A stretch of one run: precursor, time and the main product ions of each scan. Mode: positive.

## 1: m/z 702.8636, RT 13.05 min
226.9517=999, 90.9773=638, 158.9643=605, 371.1591=79, 226.9273=75, 362.9275=67, 294.9506=57, 367.9314=52, 66.0649=48

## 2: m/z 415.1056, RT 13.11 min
91.0579=999, 344.9764=894, 357.1471=702, 73.0474=548, 80.9484=197, 114.0735=112, 82.9455=56, 326.9681=52, 367.9932=48, 398.1744=33

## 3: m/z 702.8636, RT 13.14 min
226.9514=999, 90.9772=719, 158.9642=660, 371.1629=125, 362.9269=85, 89.0601=72, 226.9276=71, 140.9146=59, 316.1874=55, 80.9484=52, 133.0854=52, 129.9881=52, 89.0509=50, 327.8168=48, 302.8701=45

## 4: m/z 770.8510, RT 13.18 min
226.9514=999, 90.9772=605, 158.9643=578, 217.2611=495, 371.1617=94, 362.9265=90, 303.3156=71, 63.9195=61, 385.7061=59, 299.7674=57, 79.0237=54, 105.0903=53

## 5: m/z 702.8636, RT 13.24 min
226.9517=999, 158.9641=697, 90.9772=686, 371.1600=97, 658.8937=49, 315.3699=44, 58.9390=43

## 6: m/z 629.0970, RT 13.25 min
357.1469=999, 90.9772=156, 425.1322=140, 398.1718=63, 89.0599=56, 303.2443=48, 554.6032=43, 354.9323=43, 158.9643=42, 111.8396=41

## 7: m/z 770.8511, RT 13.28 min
226.9513=999, 158.9643=600, 90.9772=578, 362.9229=137, 210.1850=104, 371.1625=88, 433.9288=54, 286.9327=54, 179.8005=51, 141.1618=49

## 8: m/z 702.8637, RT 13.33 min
226.9516=999, 90.9771=775, 158.9642=593, 371.1622=153, 303.3394=87, 362.9283=65, 89.0601=42, 129.9883=41, 278.7771=37, 377.3372=37

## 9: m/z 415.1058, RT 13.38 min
357.1470=999, 80.9485=262, 82.9455=105, 90.9772=65, 222.1733=59, 398.1715=52, 357.0960=45, 232.1745=31

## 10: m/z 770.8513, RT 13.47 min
226.9515=999, 90.9772=554, 158.9641=467, 371.1635=106, 362.9259=58, 357.1444=57

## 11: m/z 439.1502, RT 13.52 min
371.1627=999, 311.1261=203, 142.9385=104, 82.9454=95, 225.2147=58, 80.9484=50, 412.1925=49, 313.1242=33, 371.0821=32

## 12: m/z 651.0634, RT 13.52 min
311.1263=999, 379.1138=266, 90.9772=204, 142.9388=167, 158.9638=104, 447.0982=63, 311.0870=56, 224.0706=55, 74.0972=55, 224.0489=49, 226.9512=40

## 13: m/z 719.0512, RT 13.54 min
311.1259=999, 90.9771=274, 379.1131=214, 371.1593=177, 142.9382=173, 158.9642=111, 447.0994=99, 226.9513=78, 303.3196=72, 352.1507=66, 347.3453=43, 370.6744=42, 303.8407=42

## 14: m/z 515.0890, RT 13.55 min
311.1263=999, 142.9386=260, 217.0367=158, 90.9772=92, 379.1138=76, 303.3315=45, 352.1531=44

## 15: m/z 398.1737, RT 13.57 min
357.1471=999, 217.8555=248, 217.8297=125, 303.3215=96, 321.7032=63, 242.8755=60, 380.7530=57, 245.1486=55, 61.0452=52

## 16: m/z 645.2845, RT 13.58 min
357.1469=999, 311.1260=282, 142.9384=125, 129.9871=69, 90.9771=64, 265.7265=63, 303.9295=58, 102.8700=56, 498.4031=55, 58.0746=54

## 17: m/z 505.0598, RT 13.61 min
311.1260=999, 80.9484=355, 142.9385=241, 90.9767=66, 369.0851=64, 340.3703=42, 158.8699=42, 147.9725=40

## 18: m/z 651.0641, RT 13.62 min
311.1266=999, 379.1133=272, 142.9385=195, 90.9770=182, 158.9638=84, 226.9515=56, 311.0872=48, 352.1522=46, 187.9415=35, 256.0206=31, 416.7173=31, 535.9081=30

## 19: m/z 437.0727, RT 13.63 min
311.1261=999, 80.9483=469, 142.9386=462, 74.0969=97, 90.9770=55, 292.2742=45, 274.8592=42, 352.1541=42, 62.0212=35

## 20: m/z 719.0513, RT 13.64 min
311.1260=999, 379.1134=283, 90.9770=230, 371.1616=184, 142.9386=149, 447.1002=131, 158.9637=111, 74.0969=69, 303.3420=68, 89.9238=60, 196.9744=50

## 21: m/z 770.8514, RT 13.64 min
226.9515=999, 158.9640=539, 90.9772=476, 362.9267=117, 313.2521=59, 149.0703=54, 161.0243=48

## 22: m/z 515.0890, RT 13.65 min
311.1263=999, 142.9384=253, 217.0364=212, 90.9772=149, 379.1131=88, 311.1671=48, 303.3474=48, 217.0621=33, 303.3126=32

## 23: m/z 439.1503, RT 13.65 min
371.1625=999, 311.1266=263, 82.9453=108, 142.9384=106, 412.1865=63, 90.9771=52, 80.9484=46, 59.9732=34, 173.9731=31

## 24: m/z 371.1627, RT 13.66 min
371.1627=999, 82.9455=177, 311.1265=174, 142.9387=102, 220.0417=55, 80.9482=48, 313.1251=36, 240.0657=14, 151.0432=12, 73.0288=12

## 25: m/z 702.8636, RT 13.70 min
226.9513=999, 90.9771=682, 158.9642=629, 357.1443=80, 371.1607=74, 74.0972=71, 224.1092=64, 156.1742=54, 224.1312=50, 342.7560=48, 587.5483=45, 129.9879=44, 342.8046=39, 579.7553=37

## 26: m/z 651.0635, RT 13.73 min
311.1263=999, 379.1134=285, 142.9387=184, 90.9769=174, 447.1012=94, 226.9515=78, 158.9648=73, 490.5445=51, 59.0453=42

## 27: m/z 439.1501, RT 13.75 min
371.1630=999, 311.1266=175, 217.8619=117, 82.9452=75, 142.9385=74, 217.8877=73, 80.9482=47, 313.1278=45, 371.2178=40, 90.9771=33, 89.0600=32, 87.0870=30, 303.3275=30

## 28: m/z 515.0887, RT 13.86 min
311.1262=999, 142.9382=259, 303.3385=139, 90.9770=133, 379.1147=95, 476.1347=61, 222.1696=56, 58.9689=54

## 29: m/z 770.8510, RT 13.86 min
226.9515=999, 90.9771=688, 158.9641=564, 222.1828=160, 362.9263=108, 371.1613=81, 74.0965=73, 311.1231=68, 355.1506=59, 610.5563=49, 650.2588=47, 80.0946=47, 211.9426=42

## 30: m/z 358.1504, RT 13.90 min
358.1513=999, 73.0290=123, 74.0969=92, 220.9785=67, 331.9097=63, 55.0682=62, 265.7549=57, 286.1348=56

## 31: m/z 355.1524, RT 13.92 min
355.1525=999, 142.9386=562, 90.9772=113, 82.9454=106, 91.0577=51, 285.0097=28, 158.9645=27, 73.0473=25, 275.1952=24

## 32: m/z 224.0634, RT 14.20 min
155.9748=999, 177.9564=737, 200.9726=489, 156.9828=346, 224.0655=181, 137.9645=148, 132.9586=142, 159.9459=133, 102.9485=127, 174.9928=106, 114.9487=91, 210.0114=87, 153.9591=76, 208.0325=74, 84.9383=60, 164.0820=58, 72.0448=36, 164.1196=34, 61.0317=31

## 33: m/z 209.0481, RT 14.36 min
209.0478=999, 125.0824=336, 207.0331=226, 203.9394=214, 194.9963=175, 155.9745=159, 193.0171=116, 192.9811=100, 203.8805=87, 89.0101=84, 98.9261=83, 167.0561=79, 131.9319=77, 73.0472=76

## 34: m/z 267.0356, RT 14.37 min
73.0475=999, 91.0581=970, 203.8812=753, 219.8764=448, 67.9353=403, 252.9845=338, 51.9406=317, 229.0006=293, 224.7512=286, 261.8881=264, 220.8816=198, 60.0179=189

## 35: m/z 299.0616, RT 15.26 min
299.0605=999, 285.0272=786, 219.8974=381, 73.0478=262, 268.9969=175, 218.8727=130

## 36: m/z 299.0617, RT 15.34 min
299.0621=999, 285.0274=962, 219.9095=627, 268.9975=300, 91.0581=261, 283.0292=237, 60.9143=132

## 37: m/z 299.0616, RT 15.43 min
299.0622=999, 285.0276=963, 219.9153=356, 219.8910=314, 91.0576=277, 73.0474=255, 132.8631=185, 283.0479=183, 268.9974=173, 96.0237=167, 253.7896=157, 92.8746=148, 62.9727=146, 55.0589=143, 62.9765=130

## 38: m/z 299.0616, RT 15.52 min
299.0608=999, 285.0282=815, 219.9174=365, 268.9966=230, 73.0474=175, 91.0580=166, 161.9255=133, 283.2321=126, 51.0040=122

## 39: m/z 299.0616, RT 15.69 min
299.0621=999, 285.0287=801, 223.9940=297, 73.0474=268, 91.0579=217, 70.9140=115

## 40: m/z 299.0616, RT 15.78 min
285.0284=999, 299.0618=947, 219.8972=539, 268.9965=286, 91.0578=279, 283.0288=272

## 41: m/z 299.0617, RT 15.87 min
299.0626=999, 285.0276=598, 268.9956=329, 220.2007=300, 220.2271=244, 91.0579=137, 173.9224=129, 61.8984=113, 148.1905=97

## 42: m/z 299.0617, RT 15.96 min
299.0623=999, 285.0294=938, 268.9970=451, 225.0723=289, 91.0576=184

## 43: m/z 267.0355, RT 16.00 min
91.0578=999, 73.0474=745, 218.1498=398, 229.0014=282, 252.9839=255, 265.0213=176, 267.0326=154, 218.1239=146, 227.0237=99, 88.0839=82, 119.1024=76, 61.9038=70

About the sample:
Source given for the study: environmental samples
Mass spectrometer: Q Exactive
Sample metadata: method: LC-MS/MS positive mode, Q Exactive; setting: shipboard incubation experiment; material: seawater dissolved organic matter (PPL extract)
Project: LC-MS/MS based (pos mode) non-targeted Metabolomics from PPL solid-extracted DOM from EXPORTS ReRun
